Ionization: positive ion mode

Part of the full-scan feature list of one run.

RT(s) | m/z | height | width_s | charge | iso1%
536 | 112.519 | 1.1e1 | 7 | - | -
536 | 137.992 | 6.9e0 | 2 | - | -
537 | 114.971 | 1.3e1 | 7 | - | -
537 | 100.010 | 7.1e0 | 4 | - | -
538 | 241.886 | 1.2e1 | 3 | - | -
538 | 143.043 | 6.1e0 | 3 | - | -
539 | 139.993 | 2.1e1 | 6 | - | -
540 | 125.980 | 4.1e0 | 6 | - | -
540 | 486.115 | 3.2e1 | 5 | - | -
540 | 288.298 | 9.1e0 | 5 | - | -
540 | 113.018 | 8.1e0 | 13 | - | -
541 | 154.997 | 1.8e1 | 4 | - | -
541 | 467.228 | 1.3e1 | 5 | - | -
541 | 137.966 | 6.1e0 | 4 | - | -
541 | 268.132 | 7.1e0 | 5 | - | -
541 | 165.994 | 6.1e0 | 8 | - | -
541 | 127.977 | 5.1e0 | 3 | - | -
541 | 155.984 | 4.5e0 | 5 | - | -
542 | 143.963 | 1.2e1 | 9 | - | -
542 | 126.980 | 3.0e0 | 4 | - | -
542 | 241.891 | 1.7e1 | 5 | - | -
542 | 791.379 | 7.8e0 | 4 | - | -
542 | 149.959 | 6.1e0 | 4 | - | -
542 | 193.080 | 3.0e0 | 3 | - | -
543 | 171.997 | 1.2e1 | 5 | - | -
543 | 119.058 | 6.1e0 | 3 | - | -
543 | 102.126 | 5.1e0 | 5 | - | -
543 | 275.216 | 5.1e0 | 3 | - | -
543 | 366.044 | 1.3e1 | 6 | - | -
543 | 147.074 | 9.1e0 | 8 | - | -
543 | 122.071 | 3.5e0 | 4 | - | -
543 | 827.254 | 3.0e0 | 4 | - | -
544 | 149.032 | 8.6e0 | 7 | - | -
544 | 102.096 | 6.1e0 | 3 | - | -
544 | 155.978 | 6.1e0 | 4 | - | -
544 | 441.106 | 4.1e0 | 5 | - | -
545 | 169.981 | 1.1e1 | 6 | - | -
545 | 101.072 | 6.2e0 | 6 | - | -
545 | 109.020 | 4.1e0 | 4 | - | -
545 | 154.992 | 2.0e1 | 7 | - | -
545 | 102.016 | 5.1e0 | 3 | - | -
546 | 466.228 | 3.4e1 | 3 | - | -
546 | 313.910 | 4.1e0 | 4 | - | -
546 | 114.018 | 3.0e0 | 6 | - | -
547 | 419.235 | 2.8e1 | 17 | - | -
547 | 159.971 | 1.4e1 | 5 | - | -
547 | 404.221 | 3.0e1 | 3 | - | -
547 | 115.967 | 1.8e1 | 12 | - | -
547 | 114.972 | 1.1e1 | 5 | - | -
547 | 130.004 | 8.6e0 | 4 | - | -
547 | 147.983 | 5.3e0 | 3 | - | -
548 | 474.248 | 3.8e1 | 5 | - | -
548 | 145.935 | 2.3e1 | 3 | - | -
549 | 466.239 | 2.3e1 | 6 | - | -
549 | 389.196 | 2.2e1 | 5 | - | -
549 | 139.988 | 1.7e1 | 3 | - | -
549 | 467.221 | 7.8e0 | 5 | - | -
549 | 304.909 | 3.0e0 | 4 | - | -
550 | 106.073 | 5.7e0 | 4 | - | -
551 | 112.961 | 9.7e0 | 6 | - | -
551 | 102.021 | 8.1e0 | 5 | - | -
551 | 275.886 | 6.1e0 | 5 | - | -
551 | 446.271 | 6.1e0 | 3 | - | -
552 | 121.070 | 2.5e1 | 5 | - | -
552 | 258.897 | 1.4e1 | 8 | - | -
552 | 144.979 | 4.3e0 | 6 | - | -
552 | 125.974 | 4.1e0 | 7 | - | -
553 | 110.023 | 2.4e1 | 6 | - | -
553 | 159.974 | 1.1e1 | 5 | - | -
553 | 126.964 | 8.1e0 | 3 | - | -
553 | 141.963 | 4.1e1 | 5 | - | -
553 | 146.976 | 5.1e0 | 5 | - | -
553 | 370.161 | 4.1e0 | 3 | - | -
553 | 167.988 | 4.1e0 | 5 | - | -
554 | 184.989 | 1.9e1 | 5 | - | -
554 | 366.041 | 9.1e0 | 4 | - | -
554 | 433.254 | 3.5e1 | 8 | - | -
554 | 102.100 | 7.1e0 | 4 | - | -
554 | 409.310 | 4.1e0 | 4 | - | -
555 | 114.965 | 5.1e0 | 4 | - | -
555 | 466.231 | 2.1e1 | 5 | - | -
555 | 122.968 | 4.1e0 | 4 | - | -
555 | 213.900 | 3.0e0 | 4 | - | -
556 | 281.108 | 1.0e1 | 7 | - | -
556 | 141.961 | 3.9e1 | 5 | - | -
556 | 143.963 | 1.4e1 | 5 | - | -
556 | 284.919 | 4.1e0 | 5 | - | -
557 | 241.888 | 1.5e1 | 7 | - | -
557 | 102.091 | 6.1e0 | 4 | - | -
559 | 110.020 | 2.9e1 | 18 | - | -
559 | 112.520 | 1.2e1 | 10 | - | -
559 | 113.017 | 8.1e0 | 4 | - | -
560 | 159.973 | 1.2e1 | 6 | - | -
560 | 144.992 | 6.1e0 | 5 | - | -
561 | 100.016 | 7.8e0 | 8 | - | -
561 | 154.996 | 2.0e1 | 9 | - | -
561 | 114.973 | 1.0e1 | 3 | - | -
562 | 100.511 | 2.2e1 | 30 | - | -
562 | 100.012 | 7.1e0 | 4 | - | -
562 | 127.966 | 6.1e0 | 8 | - | -
